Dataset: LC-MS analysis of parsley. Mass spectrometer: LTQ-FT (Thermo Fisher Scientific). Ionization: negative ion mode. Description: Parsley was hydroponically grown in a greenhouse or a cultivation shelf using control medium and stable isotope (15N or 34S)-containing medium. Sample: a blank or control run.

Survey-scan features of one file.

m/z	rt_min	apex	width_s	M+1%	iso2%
343.267	98.15	1.9e3	72	-	-
469.294	98.15	8.2e2	68	-	-
802.534	98.15	7.6e2	74	-	-
285.029	98.20	1.3e3	106	-	-
893.651	98.20	9.5e2	30	-	-
747.870	98.20	7.8e2	25	-	-
1036.842	98.24	8.5e2	63	-	-
375.257	98.24	8.4e2	58	-	-
801.530	98.24	7.9e2	36	-	-
496.350	98.24	6.9e2	25	-	-
789.652	98.29	2.1e3	39	-	-
1105.498	98.29	1.9e3	22	-	-
232.925	98.29	1.6e3	39	-	-
502.511	98.29	1.5e3	44	-	-
921.255	98.29	1.2e3	19	-	-
253.254	98.29	1.1e3	50	-	-
804.568	98.29	1.0e3	36	-	-
353.215	98.29	9.7e2	49	-	-
826.551	98.29	7.7e2	11	-	-
440.287	98.34	1.1e3	66	-	-
513.201	98.34	8.2e2	63	-	-
926.950	98.34	7.2e2	30	-	-
552.761	98.38	2.6e3	41	-	-
460.635	98.38	9.1e2	30	-	-
225.062	98.38	8.0e2	84	-	-
395.239	98.38	7.1e2	33	-	-
795.480	98.43	1.5e3	112	-	-
830.418	98.43	7.2e2	19	-	-
715.537	98.43	7.2e2	44	-	-
430.247	98.47	8.0e2	77	-	-
444.245	98.52	2.4e3	61	-	-
503.199	98.52	1.3e3	57	-	-
1104.781	98.52	1.2e3	17	-	-
405.286	98.52	8.5e2	30	-	-
492.127	98.52	8.3e2	109	-	-
468.233	98.52	8.1e2	41	-	-
755.510	98.52	6.9e2	22	-	-
285.243	98.56	2.3e3	66	-	-
408.268	98.56	1.9e3	41	-	-
379.244	98.56	1.7e3	90	-	-
502.494	98.56	1.4e3	24	-	-
326.270	98.56	1.3e3	19	-	-
394.819	98.56	1.1e3	19	-	-
622.958	98.56	9.0e2	54	-	-
425.187	98.56	8.9e2	30	-	-
444.227	98.56	7.1e2	60	-	-
692.520	98.61	8.1e2	54	-	-
232.924	98.66	1.3e3	57	-	-
430.248	98.70	1.2e3	62	-	-
640.969	98.70	1.1e3	25	-	-
329.233	98.70	9.0e2	25	-	-
225.222	98.70	8.8e2	71	-	-
552.770	98.75	2.5e3	27	-	-
552.755	98.75	2.4e3	19	-	-
614.190	98.75	2.2e3	16	-	-
705.498	98.75	1.3e3	49	-	-
446.242	98.75	1.1e3	30	-	-
1104.808	98.75	1.0e3	19	-	-
517.596	98.75	8.7e2	25	-	-
574.327	98.75	8.0e2	84	-	-
789.445	98.75	6.9e2	22	-	-
789.664	98.79	1.8e3	44	-	-
253.254	98.79	1.3e3	57	-	-
267.233	98.79	1.1e3	57	-	-
677.485	98.79	9.8e2	76	-	-
298.247	98.79	8.9e2	85	-	-
172.957	98.79	7.0e2	41	-	-
960.970	98.84	1.2e3	142	-	-
689.573	98.84	1.2e3	36	-	-
792.532	98.84	7.8e2	88	-	-
782.452	98.84	6.9e2	38	-	-
559.889	98.88	9.5e2	16	-	-
425.201	98.88	8.5e2	93	-	-
453.264	98.88	8.0e2	35	-	-
444.245	98.93	2.6e3	57	-	-
1105.495	98.93	2.1e3	30	-	-
368.507	98.93	1.2e3	32	-	-
394.826	98.93	1.0e3	24	-	-
477.211	98.93	7.0e2	13	-	-
502.509	98.97	1.9e3	21	-	-
921.252	98.97	1.5e3	30	-	-
345.478	98.97	1.4e3	16	-	-
544.956	98.97	1.2e3	57	-	-
325.155	98.97	1.2e3	19	-	-
564.280	98.97	9.8e2	48	-	-
723.508	98.97	9.6e2	60	-	-
394.832	98.97	9.6e2	38	-	-
673.508	98.97	9.4e2	68	-	-
737.488	98.97	9.3e2	16	-	-
1381.832	99.01	2.2e3	32	-	-
711.469	99.01	1.6e3	21	-	-
513.302	99.01	1.1e3	57	-	-
1082.770	99.01	1.1e3	43	-	-
269.212	99.01	9.6e2	54	-	-
501.016	99.01	9.5e2	60	-	-
481.566	99.01	8.1e2	65	-	-
481.459	99.01	8.0e2	67	-	-
801.529	99.06	9.0e2	40	-	-
500.977	99.10	2.0e3	54	-	-
368.502	99.10	1.5e3	65	-	-
